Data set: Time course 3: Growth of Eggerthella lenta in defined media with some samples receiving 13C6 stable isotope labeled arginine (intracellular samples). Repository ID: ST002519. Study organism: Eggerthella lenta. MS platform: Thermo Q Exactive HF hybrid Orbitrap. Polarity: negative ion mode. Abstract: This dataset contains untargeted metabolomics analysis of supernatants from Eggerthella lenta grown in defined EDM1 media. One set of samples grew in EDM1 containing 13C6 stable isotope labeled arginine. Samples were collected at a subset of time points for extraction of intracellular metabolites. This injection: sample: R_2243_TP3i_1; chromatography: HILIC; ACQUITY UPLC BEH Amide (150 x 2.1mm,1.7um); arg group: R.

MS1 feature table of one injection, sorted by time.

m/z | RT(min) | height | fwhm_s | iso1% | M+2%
152.986 | 1.48 | 1.3e5 | 8 | - | -
127.040 | 1.48 | 1.1e5 | 4 | - | -
215.869 | 1.48 | 4.3e4 | 41 | - | -
231.996 | 1.48 | 2.8e4 | 12 | - | -
185.948 | 1.48 | 2.6e4 | 35 | - | -
218.974 | 1.48 | 2.1e4 | 6 | - | -
241.967 | 1.48 | 1.8e4 | 11 | - | -
156.030 | 1.48 | 1.3e4 | 6 | - | -
200.129 | 1.49 | 1.2e5 | 3 | - | -
157.051 | 1.49 | 9.4e4 | 4 | - | -
217.866 | 1.49 | 2.7e4 | 90 | - | -
219.846 | 1.50 | 4.3e4 | 36 | - | -
225.898 | 1.50 | 4.3e4 | 37 | - | -
172.025 | 1.50 | 3.9e4 | 6 | - | -
286.185 | 1.50 | 3.4e4 | 9 | - | -
348.860 | 1.50 | 3.4e4 | 39 | - | -
243.124 | 1.50 | 2.0e4 | 5 | - | -
250.057 | 1.50 | 1.9e4 | 5 | - | -
146.945 | 1.50 | 1.8e4 | 3 | - | -
182.046 | 1.51 | 1.0e5 | 4 | - | -
267.047 | 1.51 | 5.8e4 | 6 | - | -
154.015 | 1.51 | 2.5e4 | 6 | - | -
204.051 | 1.51 | 2.0e4 | 6 | - | -
340.855 | 1.51 | 1.9e4 | 33 | - | -
144.030 | 1.51 | 1.9e4 | 4 | - | -
240.028 | 1.51 | 1.6e4 | 5 | - | -
364.874 | 1.51 | 1.5e4 | 30 | - | -
112.004 | 1.51 | 1.5e4 | 18 | - | -
205.035 | 1.53 | 7.2e4 | 7 | - | -
268.031 | 1.53 | 4.9e4 | 8 | - | -
319.028 | 1.53 | 3.9e4 | 7 | - | -
241.012 | 1.53 | 1.6e4 | 7 | - | -
145.087 | 1.54 | 6.0e4 | 8 | - | -
216.981 | 1.54 | 4.4e4 | 3 | - | -
170.871 | 1.54 | 3.4e4 | 35 | - | -
185.082 | 1.54 | 3.3e4 | 11 | - | -
95.025 | 1.54 | 3.3e4 | 8 | - | -
172.868 | 1.54 | 2.4e4 | 36 | - | -
143.071 | 1.54 | 1.9e4 | 9 | - | -
146.945 | 1.54 | 1.5e4 | 7 | - | -
179.035 | 1.54 | 1.4e4 | 6 | - | -
199.978 | 1.54 | 1.4e4 | 3 | - | -
137.024 | 1.55 | 1.9e5 | 11 | - | -
221.843 | 1.55 | 3.3e4 | 35 | - | -
115.076 | 1.55 | 3.3e4 | 6 | - | -
227.038 | 1.55 | 1.5e4 | 6 | - | -
91.007 | 1.56 | 2.3e4 | 12 | - | -
97.066 | 1.57 | 1.9e5 | 4 | - | -
311.959 | 1.57 | 1.5e4 | 4 | - | -
82.954 | 1.58 | 1.9e5 | 2 | - | -
136.863 | 1.58 | 1.5e5 | 38 | - | -
86.000 | 1.58 | 1.2e5 | 40 | - | -
101.024 | 1.58 | 7.3e4 | 4 | - | -
164.836 | 1.58 | 5.9e4 | 37 | - | -
338.859 | 1.58 | 5.3e4 | 37 | - | -
267.848 | 1.58 | 3.5e4 | 35 | - | -
146.941 | 1.58 | 3.4e4 | 22 | - | -
87.925 | 1.58 | 3.3e4 | 59 | - | -
161.885 | 1.58 | 2.8e4 | 46 | - | -
298.943 | 1.58 | 2.6e4 | 38 | - | -
335.891 | 1.58 | 2.3e4 | 35 | - | -
187.025 | 1.58 | 2.0e4 | 5 | - | -
215.002 | 1.58 | 1.8e4 | 7 | - | -
99.045 | 1.58 | 1.7e4 | 11 | - | -
214.081 | 1.58 | 1.4e4 | 15 | - | -
210.868 | 1.58 | 1.4e4 | 21 | - | -
131.071 | 1.60 | 2.0e5 | 3 | - | -
233.936 | 1.60 | 5.1e4 | 39 | - | -
190.979 | 1.60 | 3.7e4 | 6 | - | -
124.955 | 1.60 | 2.5e4 | 7 | - | -
190.939 | 1.60 | 2.4e4 | 17 | - | -
128.072 | 1.60 | 2.1e4 | 24 | - | -
145.931 | 1.60 | 2.0e4 | 11 | - | -
194.082 | 1.60 | 1.9e4 | 14 | - | -
188.888 | 1.60 | 1.8e4 | 37 | - | -
231.945 | 1.60 | 1.8e4 | 13 | - | -
391.871 | 1.60 | 1.7e4 | 21 | - | -
101.952 | 1.60 | 1.4e4 | 20 | - | -
84.951 | 1.61 | 2.0e5 | 3 | - | -
332.044 | 1.61 | 5.5e4 | 4 | - | -
139.007 | 1.61 | 4.7e4 | 4 | - | -
249.109 | 1.61 | 4.1e4 | 3 | - | -
286.039 | 1.61 | 3.7e4 | 3 | - | -
254.101 | 1.61 | 3.1e4 | 3 | - | -
339.005 | 1.61 | 2.8e4 | 3 | - | -
212.134 | 1.61 | 2.5e4 | 14 | - | -
261.893 | 1.61 | 2.4e4 | 30 | - | -
349.034 | 1.61 | 1.8e4 | 3 | - | -
366.024 | 1.61 | 1.8e4 | 3 | - | -
138.907 | 1.61 | 1.8e4 | 29 | - | -
184.890 | 1.61 | 1.3e4 | 39 | - | -
84.009 | 1.62 | 1.9e4 | 40 | - | -
100.961 | 1.62 | 1.8e4 | 9 | - | -
143.035 | 1.62 | 1.7e4 | 23 | - | -
181.992 | 1.62 | 1.5e4 | 3 | - | -
158.847 | 1.62 | 1.4e4 | 29 | - | -
185.866 | 1.63 | 9.5e4 | 37 | - | -
167.932 | 1.63 | 9.4e4 | 5 | - | -
328.232 | 1.63 | 5.3e4 | 7 | 29 | -
347.873 | 1.63 | 1.5e4 | 26 | - | -
65.015 | 1.63 | 1.4e4 | 6 | - | -
197.890 | 1.64 | 1.7e5 | 37 | - | -
349.867 | 1.64 | 1.0e5 | 37 | - | -
115.076 | 1.64 | 1.0e5 | 6 | - | -
139.007 | 1.64 | 7.4e4 | 4 | - | -
174.089 | 1.64 | 5.3e4 | 56 | - | -
202.929 | 1.64 | 4.5e4 | 7 | - | -
169.929 | 1.64 | 3.3e4 | 6 | - | -
186.934 | 1.64 | 3.3e4 | 41 | - | -
214.822 | 1.64 | 3.1e4 | 16 | - | -
123.902 | 1.64 | 2.8e4 | 37 | - | -
190.919 | 1.64 | 2.6e4 | 27 | - | -
214.936 | 1.64 | 2.6e4 | 11 | - | -
334.864 | 1.64 | 2.3e4 | 34 | - | -
351.868 | 1.64 | 2.0e4 | 29 | - | -
326.830 | 1.64 | 1.8e4 | 28 | - | -
241.830 | 1.64 | 1.8e4 | 15 | - | -
183.033 | 1.64 | 1.8e4 | 7 | - | -
365.850 | 1.64 | 1.8e4 | 8 | - | -
178.916 | 1.64 | 1.4e4 | 17 | - | -
160.842 | 1.66 | 1.8e5 | 37 | - | -
162.839 | 1.66 | 1.7e5 | 37 | - | -
191.855 | 1.66 | 1.4e5 | 37 | - | -
141.868 | 1.66 | 1.3e5 | 38 | - | -
143.865 | 1.66 | 9.2e4 | 37 | - | -
265.851 | 1.66 | 5.2e4 | 37 | - | -
307.856 | 1.66 | 5.1e4 | 41 | - | -
103.920 | 1.66 | 5.1e4 | 36 | - | -
136.910 | 1.66 | 4.4e4 | 39 | - | -
310.982 | 1.66 | 2.9e4 | 8 | - | -
145.051 | 1.66 | 2.8e4 | 9 | - | -
138.860 | 1.66 | 2.3e4 | 35 | - | -
190.921 | 1.66 | 2.3e4 | 14 | - | -
231.918 | 1.66 | 2.2e4 | 23 | - | -
360.881 | 1.66 | 2.1e4 | 16 | - | -
91.000 | 1.66 | 2.0e4 | 9 | - | -
272.000 | 1.66 | 1.8e4 | 7 | - | -
255.091 | 1.66 | 1.7e4 | 12 | - | -
314.216 | 1.66 | 1.7e4 | 7 | - | -
168.067 | 1.66 | 1.4e4 | 4 | - | -
229.108 | 1.67 | 3.2e4 | 9 | - | -
213.023 | 1.67 | 3.0e4 | 5 | - | -
277.002 | 1.67 | 2.4e4 | 6 | - | -
71.014 | 1.67 | 2.4e4 | 12 | - | -
220.968 | 1.67 | 1.4e4 | 8 | - | -
115.004 | 1.68 | 1.6e5 | 4 | - | -
283.963 | 1.68 | 2.2e4 | 11 | - | -
189.940 | 1.68 | 1.4e4 | 35 | - | -
184.062 | 1.69 | 8.3e4 | 4 | - | -
131.043 | 1.69 | 2.4e4 | 12 | - | -
214.820 | 1.69 | 2.1e4 | 6 | - | -
300.201 | 1.69 | 2.0e4 | 9 | - | -
498.785 | 1.69 | 1.9e4 | 31 | - | -
213.994 | 1.69 | 1.8e4 | 11 | - | -
255.937 | 1.69 | 1.5e4 | 6 | - | -
189.113 | 1.70 | 7.3e4 | 4 | - | -
230.996 | 1.70 | 6.7e4 | 9 | - | -
339.839 | 1.70 | 6.1e4 | 37 | - | -
197.049 | 1.70 | 5.0e4 | 10 | - | -
146.971 | 1.70 | 3.2e4 | 24 | - | -
198.114 | 1.70 | 3.0e4 | 7 | - | -
131.099 | 1.70 | 2.9e4 | 6 | - | -
228.905 | 1.70 | 2.2e4 | 30 | - | -
317.831 | 1.70 | 2.2e4 | 37 | - | -
143.071 | 1.70 | 2.0e4 | 3 | - | -
187.907 | 1.70 | 1.9e4 | 17 | - | -
241.967 | 1.70 | 1.7e4 | 17 | - | -
199.887 | 1.72 | 5.6e4 | 36 | - | -
153.900 | 1.72 | 4.5e4 | 35 | - | -
285.909 | 1.72 | 3.3e4 | 38 | - | -
171.066 | 1.72 | 2.7e4 | 15 | - | -
264.945 | 1.72 | 2.2e4 | 3 | - | -
324.847 | 1.72 | 2.0e4 | 14 | - | -
214.825 | 1.72 | 1.9e4 | 11 | - | -
181.018 | 1.72 | 1.9e4 | 9 | - | -
128.878 | 1.72 | 1.7e4 | 24 | - | -
227.895 | 1.72 | 1.7e4 | 28 | - | -
258.991 | 1.72 | 1.5e4 | 3 | - | -
241.832 | 1.73 | 1.7e4 | 5 | - | -
216.871 | 1.73 | 1.4e4 | 20 | - | -
159.887 | 1.74 | 4.5e4 | 54 | - | -
124.991 | 1.74 | 2.5e4 | 7 | - | -
212.134 | 1.74 | 2.4e4 | 5 | - | -
190.889 | 1.74 | 2.4e4 | 24 | - | -
215.093 | 1.74 | 2.4e4 | 8 | - | -
126.881 | 1.74 | 2.2e4 | 33 | - | -
216.883 | 1.74 | 2.2e4 | 19 | - | -
241.971 | 1.74 | 1.5e4 | 5 | - | -
386.842 | 1.75 | 5.4e4 | 38 | 16 | -
190.878 | 1.75 | 4.0e4 | 27 | - | -
353.849 | 1.75 | 3.4e4 | 35 | - | -
192.911 | 1.75 | 2.2e4 | 19 | - | -
143.952 | 1.75 | 1.9e4 | 36 | - | -
370.839 | 1.75 | 1.4e4 | 22 | - | -
93.046 | 1.76 | 4.5e4 | 4 | - | -
346.297 | 1.78 | 6.5e4 | 3 | - | -
193.911 | 1.78 | 1.5e4 | 12 | - | -
173.082 | 1.79 | 1.8e5 | 4 | - | -
144.046 | 1.79 | 9.3e4 | 8 | - | -
190.859 | 1.79 | 2.6e4 | 26 | - | -
326.037 | 1.79 | 2.6e4 | 35 | - | -
191.001 | 1.79 | 2.0e4 | 6 | - | -
263.890 | 1.79 | 2.0e4 | 63 | - | -
246.114 | 1.79 | 2.0e4 | 5 | - | -
325.863 | 1.79 | 1.6e4 | 35 | - | -
103.040 | 1.80 | 1.2e5 | 3 | - | -
91.020 | 1.80 | 4.5e4 | 5 | - | -
61.998 | 1.80 | 4.2e4 | 4 | - | -
190.979 | 1.80 | 3.2e4 | 5 | - | -
113.009 | 1.80 | 2.9e4 | 5 | - | -
275.880 | 1.80 | 2.9e4 | 35 | - | -
157.931 | 1.80 | 2.1e4 | 17 | - | -
190.939 | 1.80 | 2.0e4 | 17 | - | -
211.915 | 1.80 | 1.4e4 | 14 | - | -
214.892 | 1.81 | 1.7e4 | 13 | - | -
61.990 | 1.81 | 1.7e4 | 15 | - | -
258.154 | 1.83 | 1.8e4 | 12 | - | -
354.032 | 1.83 | 1.6e4 | 24 | - | -
214.819 | 1.83 | 1.4e4 | 4 | - | -
199.007 | 1.85 | 1.4e5 | 7 | 9 | -
146.972 | 1.85 | 3.1e4 | 24 | - | -
182.897 | 1.85 | 3.1e4 | 38 | - | -
231.998 | 1.85 | 2.8e4 | 23 | - | -
340.837 | 1.85 | 2.8e4 | 37 | - | -
164.035 | 1.85 | 2.8e4 | 6 | - | -
129.011 | 1.85 | 2.4e4 | 5 | - | -
91.000 | 1.85 | 1.9e4 | 8 | - | -
212.022 | 1.85 | 1.9e4 | 5 | - | -
175.098 | 1.85 | 1.7e4 | 9 | - | -
187.889 | 1.85 | 1.5e4 | 37 | - | -
122.025 | 1.85 | 1.4e4 | 25 | - | -
178.051 | 1.86 | 1.6e4 | 35 | - | -
231.921 | 1.87 | 1.5e4 | 12 | - | -
264.981 | 1.90 | 3.5e4 | 10 | - | -
315.834 | 1.90 | 3.3e4 | 36 | - | -
146.907 | 1.90 | 2.7e4 | 19 | - | -
185.082 | 1.90 | 2.6e4 | 7 | - | -
258.171 | 1.90 | 2.0e4 | 3 | - | -
207.012 | 1.90 | 1.6e4 | 6 | - | -
125.873 | 1.90 | 1.4e4 | 37 | - | -
117.056 | 1.91 | 2.1e5 | 12 | 6 | 6
140.986 | 1.91 | 5.8e4 | 45 | - | -
100.946 | 1.91 | 1.9e4 | 19 | - | -
110.976 | 1.92 | 1.0e5 | 2 | - | -
113.024 | 1.92 | 8.6e4 | 7 | - | -
211.028 | 1.92 | 5.8e4 | 9 | - | -
185.028 | 1.92 | 2.2e4 | 16 | - | -
231.945 | 1.92 | 1.5e4 | 7 | - | -
390.069 | 1.93 | 9.3e4 | 9 | 16 | 16
98.949 | 1.93 | 5.2e4 | 37 | - | -
221.903 | 1.93 | 3.4e4 | 38 | - | -
397.030 | 1.93 | 2.7e4 | 9 | - | -
147.045 | 1.93 | 2.7e4 | 9 | - | -
190.921 | 1.93 | 1.5e4 | 4 | - | -
379.866 | 1.93 | 1.3e4 | 30 | - | -
91.020 | 1.95 | 4.4e4 | 6 | - | -
113.009 | 1.95 | 2.8e4 | 10 | - | -
407.059 | 1.95 | 2.7e4 | 15 | - | -
312.126 | 1.95 | 2.6e4 | 7 | - | -
212.134 | 1.95 | 2.3e4 | 7 | - | -
380.040 | 1.95 | 1.9e4 | 9 | - | -
370.011 | 1.95 | 1.5e4 | 10 | - | -
91.006 | 1.96 | 5.4e4 | 7 | - | -
90.988 | 1.96 | 4.1e4 | 7 | - | -
217.108 | 1.96 | 3.7e4 | 4 | - | -
112.965 | 1.96 | 2.4e4 | 8 | - | -
212.021 | 1.96 | 2.1e4 | 13 | - | -
146.907 | 1.96 | 2.0e4 | 6 | - | -
187.061 | 1.96 | 1.7e4 | 7 | - | -
308.097 | 1.96 | 1.6e4 | 6 | - | -
94.981 | 1.96 | 1.3e4 | 37 | - | -
112.972 | 1.98 | 1.8e4 | 7 | - | -
290.144 | 2.00 | 1.8e4 | 16 | - | -
61.997 | 2.02 | 8.8e4 | 2 | - | -
424.049 | 2.02 | 4.4e4 | 8 | - | -
201.077 | 2.02 | 3.4e4 | 5 | - | -
344.967 | 2.02 | 1.6e4 | 3 | - | -
230.122 | 2.03 | 2.2e5 | 14 | 13 | -
292.897 | 2.03 | 2.2e5 | 12 | - | -
118.051 | 2.03 | 1.5e5 | 8 | - | -
186.898 | 2.03 | 1.3e5 | 16 | - | -
130.051 | 2.03 | 1.1e5 | 24 | - | -
366.858 | 2.03 | 9.7e4 | 52 | 18 | -
282.841 | 2.03 | 7.0e4 | 12 | - | -
241.880 | 2.03 | 6.1e4 | 9 | - | -
213.884 | 2.03 | 5.4e4 | 21 | - | -
204.932 | 2.03 | 5.0e4 | 14 | - | -
188.895 | 2.03 | 4.4e4 | 16 | - | -
124.891 | 2.03 | 4.0e4 | 4 | - | -
195.811 | 2.03 | 3.7e4 | 5 | - | -
163.914 | 2.03 | 3.1e4 | 13 | - | -
191.929 | 2.03 | 3.0e4 | 95 | - | -
216.872 | 2.03 | 2.8e4 | 5 | - | -
294.897 | 2.03 | 2.5e4 | 13 | - | -
161.046 | 2.03 | 2.3e4 | 4 | - | -
355.851 | 2.03 | 2.3e4 | 13 | - | -
216.935 | 2.03 | 2.2e4 | 13 | - | -
91.007 | 2.03 | 2.2e4 | 12 | - | -
250.920 | 2.03 | 2.0e4 | 10 | - | -
235.919 | 2.03 | 1.7e4 | 5 | - | -
102.934 | 2.03 | 1.7e4 | 39 | - | -
101.061 | 2.03 | 1.6e4 | 4 | - | -
170.884 | 2.04 | 1.7e5 | 14 | - | -
180.919 | 2.04 | 7.2e4 | 12 | - | -
269.907 | 2.04 | 6.3e4 | 8 | - | -
284.838 | 2.04 | 4.9e4 | 5 | - | -
246.928 | 2.04 | 3.0e4 | 9 | - | -
212.017 | 2.04 | 2.6e4 | 17 | - | -
178.916 | 2.04 | 2.3e4 | 10 | - | -
80.975 | 2.04 | 2.0e4 | 16 | - | -
141.002 | 2.04 | 2.0e4 | 41 | - | -
216.818 | 2.04 | 1.9e4 | 15 | - | -
89.926 | 2.04 | 1.9e4 | 7 | - | -
233.155 | 2.04 | 1.5e4 | 42 | - | -
122.894 | 2.05 | 1.5e5 | 15 | - | -
193.911 | 2.05 | 1.4e5 | 7 | - | -
226.909 | 2.05 | 1.1e5 | 14 | - | -
341.836 | 2.05 | 5.0e4 | 5 | - | -
231.943 | 2.05 | 4.2e4 | 5 | - | -
286.897 | 2.05 | 4.1e4 | 6 | - | -
222.914 | 2.05 | 3.5e4 | 12 | - | -
182.919 | 2.05 | 3.1e4 | 14 | - | -
165.909 | 2.05 | 2.5e4 | 7 | - | -
246.865 | 2.05 | 2.2e4 | 12 | - | -
186.906 | 2.05 | 2.2e4 | 12 | - | -
138.020 | 2.05 | 1.6e4 | 41 | - | -
60.475 | 2.06 | 2.2e5 | 8 | - | -
100.934 | 2.06 | 2.0e5 | 94 | - | -
247.893 | 2.06 | 2.0e5 | 7 | - | -
60.476 | 2.06 | 1.9e5 | 7 | - | -
149.913 | 2.06 | 1.8e5 | 7 | - | -
244.897 | 2.06 | 1.6e5 | 7 | - | -
163.929 | 2.06 | 1.5e5 | 8 | - | -
309.860 | 2.06 | 1.0e5 | 7 | - | -
336.880 | 2.06 | 1.0e5 | 6 | - | -
249.849 | 2.06 | 9.7e4 | 6 | - | -
252.916 | 2.06 | 8.6e4 | 8 | - | -
383.848 | 2.06 | 7.1e4 | 9 | - | -
222.830 | 2.06 | 6.8e4 | 9 | - | -
276.868 | 2.06 | 6.7e4 | 6 | - | -
265.912 | 2.06 | 6.5e4 | 8 | - | -
249.892 | 2.06 | 6.4e4 | 6 | - | -
249.922 | 2.06 | 6.3e4 | 13 | - | -
251.846 | 2.06 | 6.3e4 | 6 | - | -
224.827 | 2.06 | 6.2e4 | 9 | - | -
228.905 | 2.06 | 5.3e4 | 10 | - | -
209.919 | 2.06 | 4.7e4 | 13 | - | -
316.910 | 2.06 | 4.7e4 | 16 | - | -
259.878 | 2.06 | 4.3e4 | 7 | - | -
370.839 | 2.06 | 4.2e4 | 11 | - | -
273.884 | 2.06 | 4.0e4 | 4 | - | -
60.975 | 2.06 | 3.5e4 | 7 | - | -
205.923 | 2.06 | 3.4e4 | 11 | - | -
379.866 | 2.06 | 3.3e4 | 10 | - | -
237.886 | 2.06 | 3.1e4 | 10 | - | -
183.898 | 2.06 | 3.1e4 | 19 | - | -
60.976 | 2.06 | 3.0e4 | 8 | - | -
206.922 | 2.06 | 2.8e4 | 7 | - | -
131.091 | 2.06 | 2.5e4 | 29 | - | -
368.858 | 2.06 | 2.4e4 | 11 | - | -
104.928 | 2.06 | 2.4e4 | 14 | - | -
365.850 | 2.06 | 2.2e4 | 13 | - | -
288.912 | 2.06 | 2.2e4 | 9 | - | -
211.915 | 2.06 | 2.2e4 | 9 | - | -
211.922 | 2.06 | 2.2e4 | 6 | - | -
333.900 | 2.06 | 2.1e4 | 8 | - | -
315.931 | 2.06 | 2.1e4 | 7 | - | -
185.896 | 2.06 | 2.1e4 | 14 | - | -
226.824 | 2.06 | 2.0e4 | 9 | - | -
372.840 | 2.06 | 1.8e4 | 3 | - | -
292.870 | 2.06 | 1.7e4 | 18 | - | -
426.049 | 2.06 | 1.7e4 | 8 | - | -
278.865 | 2.06 | 1.7e4 | 5 | - | -
245.965 | 2.06 | 1.6e4 | 5 | - | -
162.940 | 2.07 | 7.6e4 | 7 | - | -
311.857 | 2.07 | 4.5e4 | 7 | - | -
62.985 | 2.07 | 3.5e4 | 8 | - | -
303.887 | 2.07 | 2.4e4 | 5 | - | -
101.925 | 2.07 | 2.3e4 | 7 | - | -
134.895 | 2.07 | 2.3e4 | 9 | - | -
223.912 | 2.07 | 1.9e4 | 11 | - | -
71.014 | 2.07 | 1.5e4 | 6 | - | -
180.034 | 2.07 | 1.4e4 | 3 | - | -
165.041 | 2.08 | 6.8e4 | 4 | - | -
63.993 | 2.08 | 6.4e4 | 8 | - | -
101.024 | 2.08 | 3.6e4 | 11 | - | -
124.984 | 2.08 | 2.9e4 | 6 | - | -
213.073 | 2.08 | 1.9e4 | 5 | - | -
61.474 | 2.08 | 1.8e4 | 9 | - | -
382.840 | 2.08 | 1.7e4 | 5 | - | -
61.475 | 2.08 | 1.5e4 | 8 | - | -
241.833 | 2.09 | 1.6e5 | 5 | - | -
161.914 | 2.09 | 7.0e4 | 7 | - | -
246.896 | 2.09 | 6.1e4 | 7 | - | -
232.859 | 2.09 | 3.5e4 | 7 | - | -
218.881 | 2.09 | 3.0e4 | 10 | - | -
319.889 | 2.09 | 2.4e4 | 11 | - | -
212.134 | 2.09 | 2.4e4 | 6 | - | -
195.858 | 2.09 | 1.9e4 | 5 | - | -
147.918 | 2.09 | 1.6e4 | 5 | - | -
